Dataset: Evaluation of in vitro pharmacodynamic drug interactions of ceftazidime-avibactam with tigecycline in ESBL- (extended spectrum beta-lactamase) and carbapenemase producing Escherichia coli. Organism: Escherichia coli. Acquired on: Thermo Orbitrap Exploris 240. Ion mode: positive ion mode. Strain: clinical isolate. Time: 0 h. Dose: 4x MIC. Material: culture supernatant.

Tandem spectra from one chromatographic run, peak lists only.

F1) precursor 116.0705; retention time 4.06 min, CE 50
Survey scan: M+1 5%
over 25%	70.065
5 to 25%	116.071

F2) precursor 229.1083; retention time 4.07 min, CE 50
over 25%	70.065
up to 5%	86.096

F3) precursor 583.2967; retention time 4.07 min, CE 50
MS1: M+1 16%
over 25%	70.065; 229.153
5 to 25%	67.935; 286.237; 533.135

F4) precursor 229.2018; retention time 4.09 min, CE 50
over 25%	70.065
up to 5%	86.096

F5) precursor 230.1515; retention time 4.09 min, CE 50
over 25%	70.065; 71.068
up to 5%	86.096

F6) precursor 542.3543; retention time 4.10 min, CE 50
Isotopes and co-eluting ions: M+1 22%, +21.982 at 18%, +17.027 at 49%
over 25%	70.065; 228.383; 228.428
5 to 25%	120.280; 228.481; 412.233

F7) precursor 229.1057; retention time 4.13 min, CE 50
over 25%	70.065

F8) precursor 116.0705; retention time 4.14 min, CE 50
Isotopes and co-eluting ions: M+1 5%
over 25%	70.065
5 to 25%	116.071

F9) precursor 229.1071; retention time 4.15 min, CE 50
over 25%	70.065
up to 5%	86.096

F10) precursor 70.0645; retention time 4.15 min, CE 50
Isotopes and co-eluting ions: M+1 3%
over 25%	70.065
up to 5%	41.039; 43.054; 68.049

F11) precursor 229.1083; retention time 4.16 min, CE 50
over 25%	70.065
up to 5%	86.096

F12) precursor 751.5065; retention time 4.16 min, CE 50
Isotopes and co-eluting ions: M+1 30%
over 25%	213.124
5 to 25%	116.071; 171.150; 213.147; 334.872

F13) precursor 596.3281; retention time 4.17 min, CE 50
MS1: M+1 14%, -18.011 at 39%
over 25%	70.065; 166.087; 225.159; 242.187
5 to 25%	113.009; 197.166

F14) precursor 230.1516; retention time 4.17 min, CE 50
over 25%	70.065; 71.068

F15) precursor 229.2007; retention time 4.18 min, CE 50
over 25%	70.065
up to 5%	86.097

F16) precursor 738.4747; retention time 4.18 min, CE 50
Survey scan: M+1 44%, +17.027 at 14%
over 25%	213.123
5 to 25%	116.071; 171.150; 579.788

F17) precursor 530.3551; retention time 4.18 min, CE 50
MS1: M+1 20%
over 25%	70.065; 229.156
5 to 25%	140.008; 154.979; 245.836; 385.705; 397.252

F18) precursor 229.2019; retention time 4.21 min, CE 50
over 25%	70.065
up to 5%	86.096

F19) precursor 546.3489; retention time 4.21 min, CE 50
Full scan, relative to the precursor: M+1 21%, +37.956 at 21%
over 25%	70.065
5 to 25%	229.155; 338.312; 399.140

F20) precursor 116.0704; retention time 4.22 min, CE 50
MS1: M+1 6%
over 25%	70.065
5 to 25%	116.070

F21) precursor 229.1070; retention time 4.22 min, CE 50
over 25%	70.065
up to 5%	86.096

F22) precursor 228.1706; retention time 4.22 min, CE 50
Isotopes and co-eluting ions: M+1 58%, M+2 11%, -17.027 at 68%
over 25%	70.065
5 to 25%	211.144
up to 5%	72.081; 84.081; 99.092; 112.076; 127.087; 138.128; 183.149; 228.170

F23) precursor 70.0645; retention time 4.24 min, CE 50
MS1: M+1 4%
over 25%	70.065
up to 5%	41.039; 43.054; 68.049

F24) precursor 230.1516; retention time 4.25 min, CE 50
over 25%	70.065; 71.068

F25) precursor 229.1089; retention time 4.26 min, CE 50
over 25%	70.065
up to 5%	86.096

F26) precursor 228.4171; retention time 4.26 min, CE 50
over 25%	70.065
up to 5%	86.096

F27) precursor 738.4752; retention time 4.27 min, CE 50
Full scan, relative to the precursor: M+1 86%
over 25%	126.064; 213.123; 481.692; 489.516

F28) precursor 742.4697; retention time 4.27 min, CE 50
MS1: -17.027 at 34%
over 25%	228.424
5 to 25%	228.394

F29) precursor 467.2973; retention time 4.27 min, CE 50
over 25%	57.045; 70.065; 74.071; 125.936; 142.069

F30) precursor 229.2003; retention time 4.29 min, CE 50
over 25%	70.065

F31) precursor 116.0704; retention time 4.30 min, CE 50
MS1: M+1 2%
over 25%	70.065
5 to 25%	116.071

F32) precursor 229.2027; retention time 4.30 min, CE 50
over 25%	70.065
up to 5%	86.096

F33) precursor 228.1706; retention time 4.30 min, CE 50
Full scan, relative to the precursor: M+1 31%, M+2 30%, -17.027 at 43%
over 25%	70.065
up to 5%	72.081; 84.081; 99.092; 112.076; 127.087; 183.149; 211.144

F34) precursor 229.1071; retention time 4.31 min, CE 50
over 25%	70.065

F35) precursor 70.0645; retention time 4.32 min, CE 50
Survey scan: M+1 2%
over 25%	70.065
up to 5%	41.039; 43.054; 68.049

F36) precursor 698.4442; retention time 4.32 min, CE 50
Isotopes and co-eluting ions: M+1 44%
over 25%	86.097; 127.087; 155.082; 215.032; 242.186; 254.149; 403.770; 502.365; 626.506

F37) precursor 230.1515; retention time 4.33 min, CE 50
over 25%	70.065; 71.068
up to 5%	86.097

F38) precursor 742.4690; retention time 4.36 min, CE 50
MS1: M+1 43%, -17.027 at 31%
over 25%	138.006; 478.719; 610.773; 625.863; 698.110

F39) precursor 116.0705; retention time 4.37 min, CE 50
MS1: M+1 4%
over 25%	70.065
5 to 25%	116.071

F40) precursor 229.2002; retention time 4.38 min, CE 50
over 25%	70.065
up to 5%	86.096

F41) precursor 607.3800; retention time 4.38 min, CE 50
over 25%	84.081; 91.054; 120.081; 259.144; 276.172

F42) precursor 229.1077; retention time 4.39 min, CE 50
over 25%	70.065
up to 5%	86.096

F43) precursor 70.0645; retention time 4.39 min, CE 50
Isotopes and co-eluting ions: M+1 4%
over 25%	70.065
up to 5%	41.038; 43.054; 68.049

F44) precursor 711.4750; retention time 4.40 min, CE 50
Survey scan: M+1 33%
over 25%	127.087; 155.082; 254.148
5 to 25%	157.862

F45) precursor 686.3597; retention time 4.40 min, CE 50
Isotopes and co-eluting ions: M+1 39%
over 25%	116.071; 229.154
5 to 25%	86.096; 577.404

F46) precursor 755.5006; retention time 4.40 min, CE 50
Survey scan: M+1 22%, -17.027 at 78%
over 25%	230.887; 264.764; 303.116; 412.451; 657.748; 702.136

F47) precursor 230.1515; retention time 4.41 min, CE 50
over 25%	70.065; 71.068
up to 5%	86.096; 184.153

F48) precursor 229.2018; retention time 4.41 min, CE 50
over 25%	70.065
up to 5%	86.096

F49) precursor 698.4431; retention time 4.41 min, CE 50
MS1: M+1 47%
over 25%	86.096; 127.087; 155.082; 225.159; 242.186; 254.149; 373.745; 568.777

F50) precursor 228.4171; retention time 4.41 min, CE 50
over 25%	70.065
up to 5%	86.096

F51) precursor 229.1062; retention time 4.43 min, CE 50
over 25%	70.065
up to 5%	86.096

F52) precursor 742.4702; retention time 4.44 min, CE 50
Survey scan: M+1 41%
over 25%	228.411
5 to 25%	143.262; 255.219; 503.668

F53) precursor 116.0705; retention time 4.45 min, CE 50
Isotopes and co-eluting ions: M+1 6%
over 25%	70.065
5 to 25%	116.070

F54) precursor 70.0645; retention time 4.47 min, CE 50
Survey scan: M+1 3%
over 25%	70.065
up to 5%	41.038; 43.054; 68.049

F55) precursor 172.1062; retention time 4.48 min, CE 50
over 25%	126.101
5 to 25%	109.074
up to 5%	44.932; 103.921; 115.013; 137.069; 161.087

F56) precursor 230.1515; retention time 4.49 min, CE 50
over 25%	70.065; 71.068
up to 5%	86.096; 87.100; 116.071; 117.074

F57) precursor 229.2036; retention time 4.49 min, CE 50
over 25%	70.065
up to 5%	86.096; 116.070

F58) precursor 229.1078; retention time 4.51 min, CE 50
over 25%	70.065
up to 5%	86.096; 116.070

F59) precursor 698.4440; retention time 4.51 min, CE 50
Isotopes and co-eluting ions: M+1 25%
over 25%	86.097; 127.087; 155.081; 341.362; 524.891

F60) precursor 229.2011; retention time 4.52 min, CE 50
over 25%	70.065
up to 5%	86.096; 116.070

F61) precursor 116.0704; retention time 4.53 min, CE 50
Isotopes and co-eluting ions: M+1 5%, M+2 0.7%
over 25%	70.065
5 to 25%	116.070

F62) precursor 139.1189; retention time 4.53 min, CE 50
over 25%	92.110
5 to 25%	47.053
up to 5%	44.034; 46.064; 74.087; 107.969

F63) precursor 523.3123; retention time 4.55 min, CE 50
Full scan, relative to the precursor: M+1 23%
over 25%	70.065; 110.071; 110.080; 120.081; 436.160

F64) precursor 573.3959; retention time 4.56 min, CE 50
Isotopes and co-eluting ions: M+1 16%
over 25%	70.065; 84.081; 85.898; 86.096; 137.071; 206.837; 225.159; 242.187; 287.217

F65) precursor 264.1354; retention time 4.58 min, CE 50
over 25%	70.065; 71.068
up to 5%	120.081; 121.084

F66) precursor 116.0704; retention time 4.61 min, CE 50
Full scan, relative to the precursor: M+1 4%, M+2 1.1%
over 25%	70.065
5 to 25%	116.071

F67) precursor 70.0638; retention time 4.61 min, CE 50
over 25%	70.065
up to 5%	43.054; 68.049

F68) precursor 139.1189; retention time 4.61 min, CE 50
over 25%	92.110
5 to 25%	46.064; 47.053
up to 5%	44.049; 74.087; 110.995; 117.973; 127.040

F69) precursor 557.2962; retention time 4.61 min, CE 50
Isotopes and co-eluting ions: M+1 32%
over 25%	70.065
5 to 25%	108.912; 185.039; 320.681

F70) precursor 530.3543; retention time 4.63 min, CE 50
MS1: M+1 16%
over 25%	70.065; 86.097
5 to 25%	69.891; 229.156

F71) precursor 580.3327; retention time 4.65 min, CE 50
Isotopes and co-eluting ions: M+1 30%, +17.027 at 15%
over 25%	70.065
5 to 25%	137.024; 193.992; 209.837; 263.140

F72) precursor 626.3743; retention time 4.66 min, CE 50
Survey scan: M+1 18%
over 25%	70.065; 86.026; 86.096; 136.077; 187.145; 270.812; 296.349; 386.845

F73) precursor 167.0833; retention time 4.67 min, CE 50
over 25%	121.084
5 to 25%	104.057; 120.081
up to 5%	94.073; 103.054; 108.052; 132.053

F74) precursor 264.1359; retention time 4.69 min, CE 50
over 25%	70.065; 71.068

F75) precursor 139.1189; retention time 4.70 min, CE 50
over 25%	92.110
5 to 25%	47.053
up to 5%	46.064; 74.087

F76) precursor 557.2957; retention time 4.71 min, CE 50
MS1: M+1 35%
over 25%	70.065; 228.417
5 to 25%	74.165; 101.412; 138.071; 141.223; 149.225; 201.114

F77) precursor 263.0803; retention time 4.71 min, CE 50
over 25%	70.065
up to 5%	120.080

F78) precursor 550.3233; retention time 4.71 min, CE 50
over 25%	70.065; 175.007
5 to 25%	233.937; 280.692

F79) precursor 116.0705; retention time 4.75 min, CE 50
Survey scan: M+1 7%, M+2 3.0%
over 25%	70.065
5 to 25%	116.071

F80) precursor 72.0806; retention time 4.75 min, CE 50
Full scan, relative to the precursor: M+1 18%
over 25%	55.054; 72.081
5 to 25%	57.057
up to 5%	44.049; 53.039; 53.324; 53.931; 63.964; 65.926; 66.671

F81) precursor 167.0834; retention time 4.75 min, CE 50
over 25%	121.084
5 to 25%	104.057; 120.081
up to 5%	80.058; 93.070; 94.073; 103.054; 108.053; 132.052

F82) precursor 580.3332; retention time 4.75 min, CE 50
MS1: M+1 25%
over 25%	70.065; 228.402; 228.435
5 to 25%	147.475; 190.387; 226.330; 263.138; 553.617

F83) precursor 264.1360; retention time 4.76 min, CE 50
over 25%	70.065; 71.068

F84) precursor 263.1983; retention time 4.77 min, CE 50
over 25%	70.065
up to 5%	120.081; 228.428

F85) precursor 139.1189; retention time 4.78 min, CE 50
over 25%	92.110
5 to 25%	46.064; 47.053; 74.087
up to 5%	44.049; 139.120

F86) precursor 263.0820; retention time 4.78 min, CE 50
over 25%	70.065
up to 5%	228.428

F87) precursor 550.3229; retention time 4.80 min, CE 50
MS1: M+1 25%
over 25%	70.065
5 to 25%	175.008; 176.013; 263.139; 471.430

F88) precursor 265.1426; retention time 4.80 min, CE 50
over 25%	70.065; 71.068
5 to 25%	72.072
up to 5%	72.066; 72.080; 120.081; 265.144

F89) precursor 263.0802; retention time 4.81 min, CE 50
over 25%	70.065
up to 5%	120.080; 228.417

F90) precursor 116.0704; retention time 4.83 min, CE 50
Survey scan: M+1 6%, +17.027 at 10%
over 25%	70.065
5 to 25%	116.071

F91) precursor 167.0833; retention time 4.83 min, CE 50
over 25%	121.084
5 to 25%	104.057; 120.081
up to 5%	80.057; 94.073; 103.054; 108.052; 132.052

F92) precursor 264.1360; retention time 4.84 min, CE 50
over 25%	70.065; 71.068
up to 5%	120.081

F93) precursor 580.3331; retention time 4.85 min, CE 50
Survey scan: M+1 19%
over 25%	70.065; 228.409
5 to 25%	92.549; 94.322; 158.485; 228.268; 228.440

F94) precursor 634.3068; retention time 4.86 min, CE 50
over 25%	70.065
5 to 25%	122.956; 263.137; 312.752; 551.663

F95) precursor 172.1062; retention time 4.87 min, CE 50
over 25%	126.101
5 to 25%	109.074
up to 5%	85.074; 97.074; 99.090; 113.069; 137.069; 172.108

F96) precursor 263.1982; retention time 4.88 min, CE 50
over 25%	70.065
up to 5%	120.080; 228.402; 228.435

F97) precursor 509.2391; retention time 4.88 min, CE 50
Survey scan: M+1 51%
over 25%	122.048; 165.201; 282.886; 444.651

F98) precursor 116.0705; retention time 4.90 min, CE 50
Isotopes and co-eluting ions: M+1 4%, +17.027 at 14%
over 25%	70.065
5 to 25%	116.071

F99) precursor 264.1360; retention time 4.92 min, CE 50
over 25%	70.065; 71.068
up to 5%	121.084

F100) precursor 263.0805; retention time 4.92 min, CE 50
over 25%	70.065
up to 5%	120.081

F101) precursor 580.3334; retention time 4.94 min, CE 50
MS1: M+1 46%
over 25%	70.065
5 to 25%	89.106; 106.069; 109.053; 201.055; 263.138

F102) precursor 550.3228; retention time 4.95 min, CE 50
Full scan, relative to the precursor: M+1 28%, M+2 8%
over 25%	70.065
5 to 25%	136.075; 263.139
up to 5%	279.186

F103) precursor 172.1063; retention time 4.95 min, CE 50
over 25%	126.101
5 to 25%	109.074
up to 5%	70.065; 72.081; 85.074; 99.090; 113.070; 124.073; 126.127

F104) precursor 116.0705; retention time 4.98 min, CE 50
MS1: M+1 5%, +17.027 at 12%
over 25%	70.065
5 to 25%	116.070

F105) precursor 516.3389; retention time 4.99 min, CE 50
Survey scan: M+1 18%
over 25%	70.065; 79.972; 86.097; 116.071; 151.027; 156.863

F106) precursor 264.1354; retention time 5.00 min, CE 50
over 25%	70.065; 71.068

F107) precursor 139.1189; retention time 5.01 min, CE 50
over 25%	92.110
5 to 25%	46.064; 47.053
up to 5%	44.049; 74.086; 139.119

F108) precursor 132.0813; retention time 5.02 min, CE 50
over 25%	86.096
5 to 25%	44.049
up to 5%	41.039; 43.054

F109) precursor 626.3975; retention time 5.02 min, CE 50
over 25%	69.018; 70.065; 84.910; 197.128; 256.178; 313.688; 454.193

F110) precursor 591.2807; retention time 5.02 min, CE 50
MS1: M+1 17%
over 25%	70.065; 228.423
5 to 25%	64.386; 72.157; 98.391; 251.760; 271.761

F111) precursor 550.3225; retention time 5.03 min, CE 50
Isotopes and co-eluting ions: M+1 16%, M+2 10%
over 25%	70.065
5 to 25%	263.140; 542.179; 544.565

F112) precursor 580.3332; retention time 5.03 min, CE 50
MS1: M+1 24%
over 25%	70.065
5 to 25%	263.140; 283.917; 424.465; 565.845
up to 5%	443.851

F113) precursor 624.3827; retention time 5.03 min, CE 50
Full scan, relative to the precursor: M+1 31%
over 25%	70.065; 77.061; 119.068; 126.880; 139.036; 195.113; 198.950; 254.162; 326.997; 432.169

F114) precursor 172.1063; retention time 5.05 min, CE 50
over 25%	126.101
5 to 25%	61.011; 109.074
up to 5%	42.041; 70.065; 72.081; 101.045; 103.076; 113.070

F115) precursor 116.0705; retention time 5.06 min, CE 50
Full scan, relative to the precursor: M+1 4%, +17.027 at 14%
over 25%	70.065
5 to 25%	116.070

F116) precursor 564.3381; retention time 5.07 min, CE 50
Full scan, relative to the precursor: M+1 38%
over 25%	70.065
5 to 25%	144.049; 190.027; 192.128; 224.081; 461.141

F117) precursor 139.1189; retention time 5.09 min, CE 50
over 25%	92.110
5 to 25%	46.064; 47.053
up to 5%	44.049; 74.087; 139.119

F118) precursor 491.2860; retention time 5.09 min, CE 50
over 25%	70.065; 228.417
5 to 25%	54.134; 85.366; 120.081; 126.284; 201.568; 273.260
